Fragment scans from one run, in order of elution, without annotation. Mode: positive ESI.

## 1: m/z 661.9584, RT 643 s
mzs = { 133.0858, 144.0760, 155.0994, 166.0905, 177.1123, 188.1040, 210.1148, 221.1403, 311.2946, 331.1752, 333.1890, 377.2171, 419.2249, 485.3474, 513.3733, 613.3439, 657.3637, 659.4698 };
intensities = { 27, 23, 5, 11, 26, 15, 6, 10, 11, 5, 10, 16, 7, 6, 6, 5, 6, 100 };

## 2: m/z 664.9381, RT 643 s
mzs = { 133.0856, 144.0784, 166.0887, 177.1111, 188.1035, 309.2737, 311.2941, 312.2966, 377.2201, 664.9382 };
intensities = { 5, 7, 4, 7, 4, 2, 50, 9, 3, 100 };

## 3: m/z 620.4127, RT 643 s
mzs = { 133.0858, 144.0760, 166.0904, 177.1126, 188.1031, 210.1132, 221.1387, 333.1871, 375.1950, 377.2173, 419.2278, 421.2392, 422.2378, 613.3358, 614.3384, 617.4453, 618.4614, 620.4094 };
intensities = { 4, 5, 4, 5, 1, 2, 2, 3, 1, 2, 1, 2, 1, 1, 1, 2, 1, 100 };

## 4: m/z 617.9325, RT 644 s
mzs = { 133.0860, 134.0877, 144.0770, 166.0904, 177.1129, 188.1042, 221.1363, 333.1895, 375.1990, 377.2155, 419.2288, 421.2397, 455.3272, 567.2933, 569.3153, 613.3436, 614.3403, 615.4428 };
intensities = { 53, 6, 34, 20, 28, 12, 15, 8, 6, 20, 6, 12, 5, 5, 5, 11, 7, 100 };

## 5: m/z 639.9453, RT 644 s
mzs = { 133.0866, 144.0780, 155.0991, 166.0891, 177.1127, 178.1123, 188.1018, 221.1390, 232.1262, 283.2625, 311.2938, 333.1869, 377.2170, 419.2223, 421.2390, 443.2961, 471.3203, 613.3367 };
intensities = { 90, 76, 19, 94, 100, 22, 44, 28, 20, 45, 33, 31, 62, 23, 37, 19, 19, 22 };

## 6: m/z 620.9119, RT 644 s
mzs = { 117.0921, 133.0856, 144.0763, 166.0915, 177.1122, 178.1163, 188.0994, 265.1669, 333.1897, 377.2151, 421.2425, 441.3514, 443.2885, 525.2907, 569.3171, 613.3394, 620.9111 };
intensities = { 2, 7, 5, 3, 3, 1, 2, 1, 2, 3, 1, 2, 1, 1, 1, 2, 100 };

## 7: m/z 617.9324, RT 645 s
mzs = { 117.0897, 133.0865, 144.0768, 155.0983, 166.0912, 177.1124, 188.1036, 221.1390, 232.1274, 333.1898, 375.1951, 377.2160, 419.2303, 421.2455, 441.3570, 471.3229, 613.3382, 615.4412 };
intensities = { 16, 86, 53, 13, 32, 94, 20, 37, 12, 32, 19, 24, 11, 23, 11, 12, 18, 100 };

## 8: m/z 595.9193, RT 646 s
mzs = { 133.0862, 144.0771, 166.0909, 177.1112, 188.1040, 221.1373, 232.1259, 243.1270, 331.1739, 333.1877, 375.1946, 377.2165, 378.2126, 419.2206, 421.2365, 485.3404, 499.3595, 569.3204 };
intensities = { 100, 49, 44, 68, 36, 22, 12, 13, 13, 21, 11, 48, 11, 11, 28, 13, 12, 11 };

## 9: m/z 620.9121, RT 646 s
mzs = { 133.0862, 144.0761, 166.0911, 177.1125, 188.1017, 210.1185, 333.1900, 377.2151, 421.2409, 441.3506, 471.3530, 485.3770, 499.3628, 569.3167, 613.3428, 620.9100 };
intensities = { 4, 8, 6, 4, 2, 2, 2, 3, 2, 5, 2, 3, 2, 3, 2, 100 };

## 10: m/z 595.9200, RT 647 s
mzs = { 124.0813, 133.0859, 134.0900, 144.0771, 166.0897, 175.1004, 177.1127, 188.1016, 210.1161, 221.1380, 289.1631, 333.1884, 375.2032, 377.2148, 421.2401, 457.3152, 515.3519, 569.3139 };
intensities = { 13, 100, 15, 73, 44, 14, 72, 32, 16, 29, 13, 30, 20, 47, 20, 14, 19, 21 };

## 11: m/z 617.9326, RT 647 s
mzs = { 133.0857, 144.0779, 166.0877, 177.1134, 188.1029, 221.1389, 333.1866, 377.2174, 613.3400, 615.4397 };
intensities = { 96, 100, 53, 71, 52, 32, 45, 34, 28, 43 };

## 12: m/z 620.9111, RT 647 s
mzs = { 133.0872, 144.0770, 166.0896, 377.2152, 485.3810, 620.9099 };
intensities = { 4, 7, 5, 4, 12, 100 };

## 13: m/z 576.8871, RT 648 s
mzs = { 133.0867, 144.0763, 166.0897, 177.1126, 188.1013, 253.2139, 333.1900, 377.2142, 421.2382, 463.2446, 499.3523, 569.3098, 574.5674, 575.3816, 576.8859 };
intensities = { 9, 8, 5, 6, 4, 2, 4, 4, 4, 2, 2, 2, 2, 4, 100 };

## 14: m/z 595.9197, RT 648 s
mzs = { 89.0591, 124.0802, 133.0864, 144.0767, 166.0906, 177.1127, 188.1041, 221.1405, 287.1518, 289.1560, 333.1880, 375.2019, 377.2122, 421.2404 };
intensities = { 20, 16, 100, 73, 32, 83, 19, 33, 15, 17, 19, 16, 43, 41 };

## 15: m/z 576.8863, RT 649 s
mzs = { 117.0934, 133.0856, 144.0782, 166.0925, 177.1130, 188.1025, 221.1361, 253.2157, 289.1596, 333.1874, 377.2149, 421.2389, 569.3179, 576.8866 };
intensities = { 2, 5, 4, 4, 5, 3, 2, 2, 2, 2, 4, 2, 2, 100 };

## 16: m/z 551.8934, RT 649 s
mzs = { 102.0685, 133.0860, 144.0768, 166.0884, 177.1115, 188.1078, 255.2331, 289.1616, 311.2966, 333.1889, 377.2123, 421.2415, 507.2712, 525.2850, 548.5437, 549.5474 };
intensities = { 16, 100, 48, 42, 86, 16, 19, 24, 16, 22, 28, 17, 17, 18, 19, 25 };

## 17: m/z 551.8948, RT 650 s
mzs = { 133.0870, 144.0772, 166.0899, 177.1133, 188.1057, 210.1172, 221.1377, 283.2692, 333.1887, 375.2005, 377.2145, 421.2418, 422.2361, 463.2553, 481.2606, 485.3400, 501.3373, 525.2863 };
intensities = { 83, 100, 52, 79, 18, 17, 24, 14, 28, 14, 36, 32, 14, 16, 14, 14, 13, 23 };

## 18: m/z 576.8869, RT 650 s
mzs = { 133.0844, 144.0782, 166.0875, 177.1135, 188.1050, 283.2625, 377.2158, 569.3130, 574.5629, 576.8867 };
intensities = { 7, 7, 4, 6, 4, 3, 3, 3, 2, 100 };

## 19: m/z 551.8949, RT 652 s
mzs = { 124.0804, 133.0858, 144.0784, 155.0998, 166.0901, 177.1132, 188.1015, 210.1166, 221.1380, 289.1586, 333.1905, 377.2185, 419.2202, 421.2375, 525.2931, 526.2857, 548.5477, 549.5557 };
intensities = { 27, 77, 96, 22, 58, 100, 32, 23, 25, 24, 29, 32, 23, 32, 33, 24, 23, 23 };

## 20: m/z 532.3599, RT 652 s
mzs = { 133.0849, 144.0781, 166.0901, 177.1144, 188.1013, 221.1341, 333.1892, 377.2172, 419.2253, 481.2555, 482.2600, 526.2984, 532.3591 };
intensities = { 6, 7, 5, 9, 3, 3, 3, 4, 3, 3, 3, 3, 100 };

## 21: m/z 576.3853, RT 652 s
mzs = { 133.0860, 144.0758, 177.1153, 267.2784, 377.2174, 574.5670, 576.3826 };
intensities = { 9, 6, 5, 6, 6, 12, 100 };

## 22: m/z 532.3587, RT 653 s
mzs = { 133.0866, 144.0764, 166.0904, 177.1142, 188.1002, 221.1361, 333.1896, 375.2019, 377.2145, 419.2249, 421.2390, 457.3230, 463.2506, 469.3687, 481.2553, 525.2874, 526.2863, 532.3580 };
intensities = { 5, 5, 2, 5, 2, 2, 3, 3, 5, 2, 3, 2, 2, 2, 3, 6, 2, 100 };

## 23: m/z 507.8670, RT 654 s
mzs = { 133.0855, 144.0776, 166.0895, 177.1134, 188.1024, 333.1915, 421.2421, 481.2585 };
intensities = { 100, 63, 48, 100, 38, 39, 54, 51 };

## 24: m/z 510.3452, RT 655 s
mzs = { 133.0862, 144.0776, 166.0910, 177.1105, 221.1390, 289.1670, 333.1868, 377.2156, 419.2217, 421.2389, 481.2654, 510.3437 };
intensities = { 6, 7, 4, 4, 3, 3, 7, 3, 3, 5, 5, 100 };

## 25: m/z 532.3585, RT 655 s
mzs = { 133.0864, 144.0765, 166.0909, 177.1116, 188.1035, 333.1870, 377.2131, 525.2907, 532.3570 };
intensities = { 5, 4, 3, 3, 3, 6, 5, 4, 100 };

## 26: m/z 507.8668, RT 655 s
mzs = { 133.0863, 144.0779, 166.0895, 177.1129, 221.1441, 377.2197, 437.2367, 481.2643 };
intensities = { 99, 78, 56, 100, 31, 59, 36, 27 };

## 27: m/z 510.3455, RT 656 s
mzs = { 133.0857, 144.0760, 177.1116, 333.1857, 377.2134, 421.2380, 481.2628, 510.3448 };
intensities = { 4, 11, 5, 3, 7, 4, 5, 100 };

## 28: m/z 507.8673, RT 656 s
mzs = { 133.0860, 144.0769, 166.0898, 177.1122, 188.1027, 333.1886, 377.2144, 421.2404, 427.2984 };
intensities = { 100, 65, 45, 98, 38, 44, 43, 61, 38 };

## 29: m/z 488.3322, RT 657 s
mzs = { 133.0871, 144.0782, 177.1100, 481.2624, 488.3324 };
intensities = { 12, 7, 7, 15, 100 };

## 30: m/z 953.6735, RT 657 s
mzs = { 133.0861, 221.1339, 950.7350, 953.6724 };
intensities = { 3, 2, 4, 100 };

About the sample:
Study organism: Homo sapiens
Instrument: maXis
Health: asthma
Material: child mattress dust
Title: Mattress Dust
